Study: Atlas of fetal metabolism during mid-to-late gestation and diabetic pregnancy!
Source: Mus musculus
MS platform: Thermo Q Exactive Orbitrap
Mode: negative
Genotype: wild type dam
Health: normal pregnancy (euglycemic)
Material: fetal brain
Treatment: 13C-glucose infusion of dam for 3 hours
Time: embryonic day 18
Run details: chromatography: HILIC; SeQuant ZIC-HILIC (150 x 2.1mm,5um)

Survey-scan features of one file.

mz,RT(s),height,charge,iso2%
185.1162,321,1.1e4,-,-
126.0539,321,9.2e3,-,-
146.0800,325,1.5e5,-,-
293.9948,325,8.7e4,-,-
222.0959,325,8.1e4,-,-
402.1041,325,4.6e4,-,-
110.0339,325,3.4e4,-,-
277.0225,325,2.7e4,-,-
363.0717,325,2.4e4,-,-
279.0963,325,2.2e4,-,-
275.0000,325,2.1e4,-,-
127.0128,325,1.4e4,-,-
155.1056,325,1.4e4,-,-
109.0387,325,1.4e4,-,-
209.0884,325,1.1e4,-,-
183.1004,325,1.1e4,-,-
171.0640,328,1.2e5,1,-
190.9884,328,8.8e4,-,-
264.0580,328,5.8e4,-,-
184.9657,328,5.3e4,-,-
191.0431,328,5.1e4,-,-
129.0010,328,5.1e4,-,-
129.0123,328,3.6e4,-,-
443.1035,328,3.3e4,-,-
453.1623,328,2.7e4,-,-
365.0807,328,2.6e4,-,-
351.0682,328,2.5e4,-,-
236.0578,328,2.3e4,-,-
308.0964,328,2.1e4,-,-
261.0038,328,2.1e4,-,-
236.1715,328,1.9e4,-,-
176.0645,328,1.8e4,-,-
326.0579,328,1.7e4,-,-
206.9478,328,1.6e4,-,-
392.1642,328,1.2e4,-,-
343.0503,331,9.9e4,1,-
435.0856,331,9.6e4,1,-
365.0330,331,8.3e4,-,-
250.0699,331,7.0e4,-,-
187.0951,331,4.4e4,-,-
116.0556,331,4.1e4,-,-
125.0334,331,3.7e4,-,-
376.1152,331,3.5e4,-,-
412.1062,331,3.4e4,-,-
433.1902,331,2.7e4,-,-
81.0439,331,2.5e4,-,-
116.0654,331,2.5e4,-,-
345.0198,331,2.2e4,-,-
171.0391,331,2.1e4,-,-
362.1109,331,1.9e4,-,-
223.0260,331,1.8e4,-,-
304.0502,331,1.8e4,-,-
116.0731,331,1.8e4,-,-
138.9393,331,1.4e4,-,-
169.1211,331,1.2e4,-,-
148.0607,334,5.6e4,-,-
171.0754,334,3.6e4,-,-
395.0924,334,3.6e4,-,-
454.1462,334,3.5e4,-,-
182.9283,334,2.7e4,-,-
417.0753,334,2.7e4,-,-
129.0132,334,2.5e4,-,-
487.1278,334,2.2e4,-,-
190.9814,334,2.0e4,-,-
214.0198,334,1.7e4,-,-
338.1066,334,1.7e4,-,-
243.0729,334,1.6e4,-,-
312.0086,334,1.4e4,-,-
433.0699,334,1.4e4,-,-
216.0126,334,1.3e4,-,-
214.0687,334,1.1e4,-,-
96.9907,334,1.1e4,-,-
206.0646,334,9.8e3,-,-
265.0421,337,7.3e4,-,-
182.9553,337,6.6e4,-,-
153.0282,337,5.9e4,-,-
192.0857,337,2.6e4,-,-
184.9881,337,2.5e4,-,-
317.0964,337,2.4e4,-,-
152.0210,337,2.4e4,-,-
327.0420,337,2.3e4,-,-
305.0343,337,2.2e4,-,-
194.9891,337,2.1e4,-,-
166.0462,337,2.1e4,-,-
384.0940,337,2.0e4,-,-
325.0397,337,1.9e4,-,-
280.1027,337,1.7e4,-,-
244.0571,337,1.5e4,-,-
204.9109,337,1.2e4,-,-
425.1016,341,6.5e4,-,-
391.5681,341,3.9e4,-,-
302.1332,341,3.6e4,-,-
382.0595,341,2.3e4,-,-
208.0679,341,1.9e4,-,-
455.0937,341,1.8e4,-,-
174.9524,341,1.7e4,-,-
266.0085,341,1.5e4,-,-
306.0551,341,1.5e4,-,-
336.1177,341,1.4e4,-,-
143.0440,344,9.3e4,-,-
784.1437,344,9.0e4,1,-
347.0228,344,4.0e4,-,-
371.0800,344,3.1e4,-,-
154.9450,344,2.9e4,-,-
184.9510,344,2.4e4,-,-
140.9759,344,2.4e4,-,-
360.1020,344,2.0e4,-,-
255.0576,344,1.6e4,-,-
341.0696,344,1.5e4,-,-
366.0357,344,1.3e4,-,-
228.9297,344,1.1e4,-,-
149.0433,347,1.6e5,-,-
165.0746,347,1.4e5,-,-
105.0173,347,1.1e5,-,-
116.0604,347,9.9e4,-,-
191.0446,347,4.0e4,-,-
218.0284,347,2.5e4,-,-
173.9555,347,2.2e4,-,-
134.9709,347,2.1e4,-,-
250.9843,347,1.3e4,-,-
310.0755,347,1.1e4,-,-
106.9417,350,7.2e4,-,-
254.0316,350,6.5e4,-,-
103.9182,350,4.8e4,-,-
296.0711,350,4.2e4,-,-
145.0596,350,3.0e4,-,-
182.9421,350,2.9e4,-,-
177.0384,350,2.8e4,-,-
115.9186,350,2.6e4,-,-
423.0861,350,2.6e4,-,-
205.0807,350,1.6e4,-,-
364.0491,350,1.4e4,-,-
342.1308,350,1.3e4,-,-
260.1271,350,1.2e4,-,-
88.0385,353,1.1e5,-,-
131.0440,353,9.5e4,-,-
187.1065,353,7.4e4,-,-
182.9367,353,7.1e4,-,-
212.0211,353,5.9e4,-,-
114.0681,353,4.7e4,-,-
361.1225,353,3.7e4,-,-
336.8959,353,3.3e4,-,-
305.0602,353,3.1e4,-,-
114.0574,353,2.9e4,-,-
240.0524,353,2.8e4,-,-
414.1486,353,2.6e4,-,-
390.9781,353,2.5e4,-,-
172.0444,353,2.2e4,-,-
235.9514,353,2.1e4,-,-
138.0207,353,2.0e4,-,-
170.0801,353,2.0e4,-,-
114.0594,353,1.9e4,-,-
305.0089,353,1.8e4,-,-
283.0760,353,1.7e4,-,-
343.0606,353,1.7e4,-,-
196.0265,353,1.6e4,-,-
127.9969,353,1.5e4,-,-
244.1168,353,1.4e4,-,-
379.0125,353,1.4e4,-,-
201.0857,353,1.4e4,-,-
300.0370,356,1.7e5,1,-
270.0632,356,1.1e5,1,-
242.0388,356,1.0e5,-,-
226.0368,356,1.0e5,-,-
252.1068,356,9.7e4,-,-
413.1329,356,7.7e4,-,-
143.9134,356,7.3e4,-,-
216.0853,356,7.2e4,-,-
180.0575,356,6.4e4,-,-
117.0640,356,6.4e4,-,-
218.0202,356,4.6e4,-,-
392.0567,356,3.8e4,-,-
105.9339,356,3.6e4,-,-
222.0418,356,3.5e4,-,-
189.0743,356,3.1e4,-,-
308.0104,356,3.0e4,-,-
371.1066,356,3.0e4,-,-
300.0234,356,2.4e4,-,-
406.8990,356,2.3e4,-,-
118.0673,356,2.2e4,-,-
421.0753,356,2.1e4,-,-
317.1088,356,2.1e4,-,-
376.0620,356,1.9e4,-,-
166.0158,356,1.9e4,-,-
394.0718,356,1.8e4,-,-
401.1530,356,1.6e4,-,-
313.0016,356,1.6e4,-,-
391.0888,356,1.4e4,-,-
157.0596,356,1.3e4,-,-
354.0801,360,1.2e5,1,-
334.9886,360,1.1e5,-,-
405.1009,360,9.7e4,-,-
282.0821,360,8.4e4,-,-
594.2055,360,7.8e4,-,-
399.0933,360,7.4e4,-,-
114.0667,360,5.5e4,-,-
361.1376,360,5.3e4,-,-
163.0378,360,3.9e4,-,-
586.1739,360,3.9e4,-,-
114.0499,360,3.7e4,-,-
